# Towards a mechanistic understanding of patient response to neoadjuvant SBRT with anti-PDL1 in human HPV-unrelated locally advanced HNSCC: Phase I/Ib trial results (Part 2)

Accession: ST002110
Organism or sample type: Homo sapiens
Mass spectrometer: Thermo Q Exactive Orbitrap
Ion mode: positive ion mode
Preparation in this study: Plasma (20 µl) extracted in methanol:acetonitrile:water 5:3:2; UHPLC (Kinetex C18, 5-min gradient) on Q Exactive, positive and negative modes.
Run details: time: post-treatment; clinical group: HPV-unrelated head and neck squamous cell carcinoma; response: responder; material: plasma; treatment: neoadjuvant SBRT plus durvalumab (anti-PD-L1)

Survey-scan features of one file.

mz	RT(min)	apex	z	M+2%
190.979	0.57	1.4e6	-	-
192.976	0.57	7.5e5	1	67
149.953	0.57	7.5e5	-	-
73.532	0.58	8.7e6	-	-
83.060	0.58	6.9e6	-	-
182.033	0.58	8.6e5	-	-
166.064	0.58	8.3e5	-	-
156.984	0.58	7.3e5	-	-
114.558	0.58	6.2e5	-	-
152.038	0.58	1.5e6	-	-
165.067	0.58	5.8e5	-	-
184.030	0.58	4.2e5	-	-
94.045	0.59	5.8e7	1	-
95.044	0.59	8.1e6	-	-
122.547	0.59	6.8e6	-	-
94.545	0.59	5.6e6	-	-
94.547	0.59	2.7e6	-	-
83.039	0.59	2.7e6	-	-
141.006	0.59	1.5e6	1	37
74.531	0.59	1.4e6	-	-
223.989	0.59	1.1e6	-	-
270.964	0.59	6.3e5	1	57
95.545	0.59	6.1e5	-	-
82.537	0.59	4.2e7	1	-
83.536	0.59	6.4e6	-	-
83.037	0.59	5.3e6	-	-
124.041	0.59	4.7e6	1	6
265.015	0.59	3.1e6	1	26
141.051	0.59	3.0e6	1	15
192.062	0.59	2.3e6	1	15
241.999	0.59	1.4e6	-	-
74.032	0.59	1.1e6	-	-
169.046	0.59	1.0e6	1	19
71.029	0.59	6.8e5	-	-
118.035	0.59	6.1e5	-	-
147.516	0.59	5.8e5	-	-
151.035	0.60	5.4e7	1	14
123.040	0.60	4.0e7	1	14
128.019	0.60	1.2e7	1	13
110.009	0.60	8.7e6	1	13
239.966	0.60	8.6e6	1	13
164.067	0.60	5.8e6	1	-
280.993	0.60	5.7e6	1	13
100.024	0.60	5.7e6	1	14
208.039	0.60	5.2e6	1	-
82.014	0.60	3.8e6	1	15
185.023	0.60	1.7e6	1	-
369.924	0.60	1.3e6	1	14
171.992	0.60	1.1e6	-	-
91.542	0.60	7.1e5	-	-
162.007	0.60	6.5e5	-	-
91.524	0.60	6.1e5	-	-
74.033	0.60	5.9e5	-	-
146.030	0.60	5.8e5	-	-
234.961	0.60	5.7e5	-	-
458.855	0.60	5.2e5	-	-
82.019	0.60	4.9e5	-	-
243.997	0.60	4.7e5	-	-
243.000	0.60	4.2e5	-	-
72.009	0.60	4.2e5	-	-
90.526	0.60	1.0e8	1	2
167.013	0.60	8.8e7	1	1
125.986	0.60	8.1e7	1	1
81.520	0.60	5.5e7	1	2
143.997	0.60	2.4e7	1	1
97.991	0.60	2.0e7	1	1
139.018	0.60	1.9e7	1	1
70.013	0.60	1.8e7	-	-
255.944	0.60	1.4e7	1	2
79.018	0.60	1.3e7	-	-
99.531	0.60	1.1e7	-	-
111.039	0.60	1.0e7	-	-
84.960	0.60	8.1e6	-	-
91.027	0.60	7.2e6	-	-
102.970	0.60	4.0e6	-	-
82.022	0.60	3.0e6	-	-
214.917	0.60	3.0e6	-	-
257.977	0.60	2.9e6	1	13
232.928	0.60	2.9e6	-	-
116.002	0.60	2.8e6	1	5
120.981	0.60	2.1e6	-	-
273.954	0.60	1.8e6	-	-
171.005	0.60	1.8e6	-	-
88.023	0.60	1.6e6	-	-
385.901	0.60	1.5e6	-	-
216.950	0.60	1.4e6	1	14
129.979	0.60	1.4e6	-	-
70.514	0.60	7.3e5	-	-
250.938	0.60	7.3e5	-	-
286.941	0.60	6.9e5	-	-
198.939	0.60	6.8e5	-	-
101.025	0.60	6.6e5	-	-
79.519	0.60	6.5e5	-	-
259.936	0.60	6.3e5	-	-
245.915	0.60	6.2e5	-	-
168.010	0.60	6.0e5	2	-
147.990	0.60	4.9e5	-	-
344.875	0.60	4.8e5	-	-
341.436	0.60	4.4e5	-	-
143.011	0.60	4.3e5	-	-
